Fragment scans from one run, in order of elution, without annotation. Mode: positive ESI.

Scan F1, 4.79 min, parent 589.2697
MZ;intensity
221.1360;9
233.0675;16
325.1314;11
396.9274;14
401.0179;9
406.9339;10
416.3661;9
425.3029;9
499.0078;9
538.2863;15
538.7875;40
546.2655;10
546.7932;9
586.2525;31
586.2865;10
586.7403;12
587.2548;10
589.2628;100

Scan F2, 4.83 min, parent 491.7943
MZ;intensity
179.9715;61
199.0924;54
210.1109;68
237.1087;65
254.1329;60
293.1367;100
294.9308;56
336.1029;73
345.2086;62
346.9153;62
366.9385;55
382.0970;70
406.9943;62
425.2087;64
433.4559;63
460.0677;63
481.8947;71
483.7926;74

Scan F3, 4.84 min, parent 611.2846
MZ;intensity
348.9757;11
357.3984;10
381.9221;9
434.4469;10
439.0886;11
498.0395;12
521.5887;9
544.7525;10
560.3030;17
560.8066;27
561.3163;17
568.2914;9
568.7880;10
570.4997;11
608.2667;31
609.2621;15
609.3923;9
611.2771;100

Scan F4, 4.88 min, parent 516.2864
MZ;intensity
120.0756;4
166.0905;6
304.0055;4
306.9028;4
317.9799;5
329.2125;4
381.0047;5
389.1747;6
433.1201;5
439.1219;5
473.5691;6
505.2968;7
513.2730;7
513.7794;5
513.8015;9
514.2611;8
514.2992;6
516.2834;100

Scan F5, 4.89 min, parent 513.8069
MZ;intensity
210.1196;100
222.1405;50
225.0748;59
254.9934;53
273.9630;62
332.9362;61
334.0920;51
337.2167;53
357.9328;50
365.9290;50
380.1583;57
384.9265;56
475.9975;65
489.0246;49
493.2410;57
495.2797;63
507.2261;57
513.8124;54

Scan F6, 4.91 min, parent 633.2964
MZ;intensity
268.1864;15
510.0404;19
515.9091;15
534.5952;19
582.3096;16
582.8237;39
583.3269;21
583.8401;18
591.3067;16
593.3293;17
611.4329;15
616.2749;14
622.0192;15
623.7925;14
630.2923;35
630.7825;33
631.7871;14
633.2902;100

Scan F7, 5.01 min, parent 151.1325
MZ;intensity
91.0593;3
107.0773;7
118.0613;5
119.0724;5
120.0189;4
120.0800;15
121.0850;6
122.0134;4
122.0574;5
131.9989;4
134.0958;35
135.1039;100
135.1257;4
136.1077;21
137.0258;3
137.1214;3
149.1208;5
151.1317;29

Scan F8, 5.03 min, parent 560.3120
MZ;intensity
156.8894;10
167.9951;20
241.9197;20
247.9226;21
259.9352;13
389.8935;12
390.8970;17
391.8938;15
392.9011;19
393.8966;15
396.8939;16
407.9109;10
408.9107;14
410.9115;10
411.0273;11
509.8517;10
557.8363;16
560.3073;100

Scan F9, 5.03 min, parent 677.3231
MZ;intensity
194.9386;56
249.1135;52
304.8771;60
348.4294;66
365.0350;64
466.9575;57
487.9909;58
514.9603;51
545.5796;57
568.3104;62
583.6179;75
603.3644;55
610.4736;63
626.8607;100
627.3424;52
637.5163;57
674.8127;63
675.3065;57

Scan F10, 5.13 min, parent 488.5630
MZ;intensity
115.0416;13
207.0498;13
277.0905;21
294.0701;13
371.8651;14
392.6963;13
396.0121;13
431.9034;15
443.2391;15
454.9151;26
455.2496;14
459.8968;20
460.2537;18
461.9007;13
465.2472;13
486.5515;27
486.8823;29
488.5591;100

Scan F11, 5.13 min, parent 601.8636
MZ;intensity
133.0894;88
248.9752;88
262.1263;69
269.1191;58
320.1839;69
362.0788;88
373.0211;78
378.0811;86
384.0679;100
393.8843;58
414.8164;58
507.0422;74
513.9895;65
532.1957;58
566.8261;61
581.5768;70
593.3456;71
593.8304;76

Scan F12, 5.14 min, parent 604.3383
MZ;intensity
85.9429;18
189.0403;12
221.8824;14
239.0462;14
276.1544;12
323.1857;14
358.9348;15
359.8818;16
391.9788;11
393.2249;12
419.0792;15
478.0358;13
494.0808;13
527.9709;13
593.3260;12
601.3175;12
602.8167;14
604.3362;100

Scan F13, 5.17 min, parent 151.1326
MZ;intensity
92.0475;3
106.0726;4
107.0866;5
108.0867;4
110.9734;5
119.0745;5
120.0798;9
121.0808;4
122.0969;6
132.0047;5
134.0944;32
134.9464;4
135.1044;100
136.1048;5
137.1217;5
138.0527;5
148.0606;6
151.1333;23

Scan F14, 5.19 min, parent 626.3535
MZ;intensity
317.1287;9
393.9617;9
403.2089;9
430.4612;9
475.9018;9
478.9948;15
487.9028;11
539.9941;11
541.0180;14
559.0140;13
616.3527;9
622.0289;26
622.1033;10
622.9623;9
623.0317;100
624.0344;58
624.3767;16
626.3461;63

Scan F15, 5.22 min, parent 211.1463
MZ;intensity
106.9537;81
125.9852;89
130.9992;82
131.9302;69
137.0793;72
137.0980;76
138.1252;74
154.0715;100
155.0784;83
155.1541;75
157.0139;86
163.9722;90
165.1491;74
180.0515;83
188.0182;81
192.1063;81
198.1526;79
209.2031;76

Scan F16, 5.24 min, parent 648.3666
MZ;intensity
133.0848;10
335.2605;11
365.1260;10
431.9572;10
436.9391;26
437.0764;13
441.2887;10
452.9410;11
455.3202;11
523.9864;11
543.4941;14
547.1097;12
637.3350;11
643.9977;12
645.0038;29
645.8902;16
645.9971;11
648.3588;100

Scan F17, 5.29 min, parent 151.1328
MZ;intensity
94.0652;4
96.0424;3
106.0633;3
112.9762;3
119.0744;4
120.0827;7
121.0852;3
122.0925;4
130.0760;4
132.0055;4
134.0953;24
134.9787;4
135.1045;100
136.1062;18
138.0910;4
148.1163;3
149.1207;4
151.1319;31

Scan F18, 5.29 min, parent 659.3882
MZ;intensity
193.9894;34
276.1677;48
327.2161;38
337.2677;46
342.6802;34
392.1995;43
395.9448;37
428.9389;37
449.7784;55
496.7697;51
501.5228;50
501.9062;41
527.8201;50
622.0401;40
641.0231;37
655.3519;63
656.8557;39
659.3839;100

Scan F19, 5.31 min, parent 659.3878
MZ;intensity
133.0848;67
175.0977;53
239.0001;65
244.0445;53
276.1545;48
316.8877;61
335.8593;59
385.9579;59
408.8632;53
468.9160;54
473.0710;49
483.4423;52
519.6539;54
537.5947;61
580.1945;48
622.0089;54
641.0034;100
642.0514;49

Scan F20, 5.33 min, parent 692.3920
MZ;intensity
144.0751;11
296.1212;17
311.9437;17
464.4919;13
576.0744;12
599.0552;13
601.1320;11
608.9596;10
617.8515;12
619.8516;12
648.6136;10
666.9833;12
671.6533;10
689.3895;11
689.8580;14
689.9116;13
690.3990;19
692.3882;100

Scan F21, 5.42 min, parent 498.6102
MZ;intensity
144.0728;89
189.1087;45
210.1023;48
232.1308;44
243.1190;43
248.0843;43
280.8008;45
298.0629;49
302.0342;50
323.1071;43
337.9114;42
355.3920;50
362.1849;44
365.9899;45
489.5968;49
496.2953;45
496.9361;93
498.6090;100

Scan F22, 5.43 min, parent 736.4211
MZ;intensity
222.9362;11
275.9694;12
302.7991;10
381.1523;10
384.0524;10
403.0891;13
484.3793;11
548.5073;10
611.2408;15
615.3314;15
630.9404;12
636.9534;10
644.0076;100
644.0941;13
645.0164;14
645.4600;12
667.8217;11
736.4188;39

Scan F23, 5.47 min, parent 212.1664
MZ;intensity
97.9889;65
99.9808;55
114.0873;67
131.0003;55
131.9782;66
139.1281;59
149.1315;100
151.9753;69
153.0665;66
154.0752;57
156.1374;63
166.0814;67
167.9847;72
168.1395;58
169.0724;64
186.9657;63
194.1197;64
194.1530;55

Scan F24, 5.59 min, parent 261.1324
MZ;intensity
130.0693;9
143.0760;11
164.9830;13
166.0661;11
173.0707;12
180.9474;14
196.1353;11
201.9840;13
208.1453;12
208.9558;15
216.0517;13
223.0491;15
235.0600;16
236.9709;18
237.9707;13
255.0412;11
259.1320;10
261.1300;100

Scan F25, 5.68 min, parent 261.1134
MZ;intensity
93.0623;71
103.0648;56
128.9911;60
134.9556;80
158.9050;67
170.0739;68
171.1698;73
193.0011;64
193.9894;74
216.0487;69
218.0572;100
218.9839;52
228.9971;62
233.1051;65
233.9567;65
236.9431;69
237.0045;85
254.9775;58

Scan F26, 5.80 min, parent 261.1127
MZ;intensity
118.0603;13
122.9847;10
130.9992;10
133.0733;9
140.1417;11
151.0688;9
182.9688;11
194.9552;13
196.0962;9
197.0058;11
197.0533;12
206.0259;9
221.0311;11
222.0900;16
227.0556;10
229.0983;12
259.1445;10
261.1097;100

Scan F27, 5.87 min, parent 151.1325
MZ;intensity
104.0084;5
104.0490;3
105.0726;3
106.0644;3
117.0526;3
117.0720;3
118.0646;3
120.0805;15
121.0862;6
123.0686;4
131.0743;3
132.0052;3
134.0960;33
134.9440;3
135.0689;3
135.1044;100
136.1060;16
151.1323;36

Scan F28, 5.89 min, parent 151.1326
MZ;intensity
106.0644;4
110.0028;5
115.0545;4
116.9385;6
120.0818;15
122.1042;4
124.0730;5
128.0165;4
132.0021;4
134.0071;6
134.0955;53
135.0504;5
135.0666;6
135.1040;100
135.1712;4
136.1080;9
138.1018;5
151.1311;34

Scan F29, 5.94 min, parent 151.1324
MZ;intensity
94.0691;4
105.0319;4
105.0543;4
109.0821;4
110.0111;4
116.0492;4
118.9616;4
120.0799;21
121.0817;4
130.0170;4
132.0013;8
134.0964;44
135.1047;100
136.1069;15
148.1100;4
149.0430;5
149.1207;4
151.1324;37

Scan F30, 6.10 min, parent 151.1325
MZ;intensity
103.0506;5
105.0706;4
107.0855;4
108.0701;5
109.0779;4
110.0048;4
111.0090;4
118.0693;5
120.0806;17
122.0639;5
128.9910;5
130.9992;3
132.0056;10
134.0961;53
135.0666;5
135.1043;100
136.1083;21
151.1306;37

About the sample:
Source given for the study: mixed oral bacterial isolates
Acquired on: maXis
Material: biofilm extract
Project: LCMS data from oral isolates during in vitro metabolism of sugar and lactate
